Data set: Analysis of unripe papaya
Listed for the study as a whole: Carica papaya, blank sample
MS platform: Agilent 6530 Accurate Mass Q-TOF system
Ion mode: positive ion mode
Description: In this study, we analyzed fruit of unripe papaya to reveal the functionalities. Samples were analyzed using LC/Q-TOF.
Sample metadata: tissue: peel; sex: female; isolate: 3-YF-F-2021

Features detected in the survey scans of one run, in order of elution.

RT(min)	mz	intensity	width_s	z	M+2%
8.50	186.965	1.4e3	1	-	-
8.52	113.964	2.1e3	34	-	-
8.52	143.959	1.4e3	11	-	-
8.53	156.971	1.3e3	8	-	-
8.54	98.976	1.3e3	4	-	-
8.54	70.958	1.4e3	29	-	-
8.54	175.016	1.3e3	24	-	-
8.55	154.967	1.2e3	9	-	-
8.57	100.932	1.4e3	6	-	-
8.57	114.984	1.6e3	2	-	-
8.58	131.930	1.6e3	25	-	-
8.58	176.027	1.6e3	6	-	-
8.59	186.959	1.8e3	2	-	-
8.60	159.971	1.5e3	6	-	-
8.61	114.982	2.0e3	14	-	-
8.62	139.966	1.7e3	10	-	-
8.63	191.956	1.4e3	4	-	-
8.67	186.964	1.3e3	3	-	-
8.67	154.966	1.2e3	7	-	-
8.69	122.053	2.7e3	20	-	-
8.69	131.932	1.3e3	3	-	-
8.71	109.944	1.2e3	10	-	-
8.72	139.965	1.3e3	4	-	-
8.72	98.975	1.3e3	10	-	-
8.72	176.027	1.2e3	7	-	-
8.73	140.955	2.6e3	10	-	-
8.74	77.501	1.3e3	2	-	-
8.74	172.974	1.3e3	3	-	-
8.77	186.965	1.6e3	1	-	-
8.77	191.954	1.7e3	16	-	-
8.79	131.928	1.5e3	2	-	-
8.79	186.958	1.6e3	2	-	-
8.82	143.960	1.6e3	10	-	-
8.83	159.972	1.3e3	3	-	-
8.83	175.016	1.2e3	12	-	-
8.84	156.971	1.4e3	9	-	-
8.84	111.985	1.4e3	2	-	-
8.85	131.930	1.6e3	6	-	-
8.85	204.983	1.5e3	17	-	-
8.85	139.967	1.7e3	5	-	-
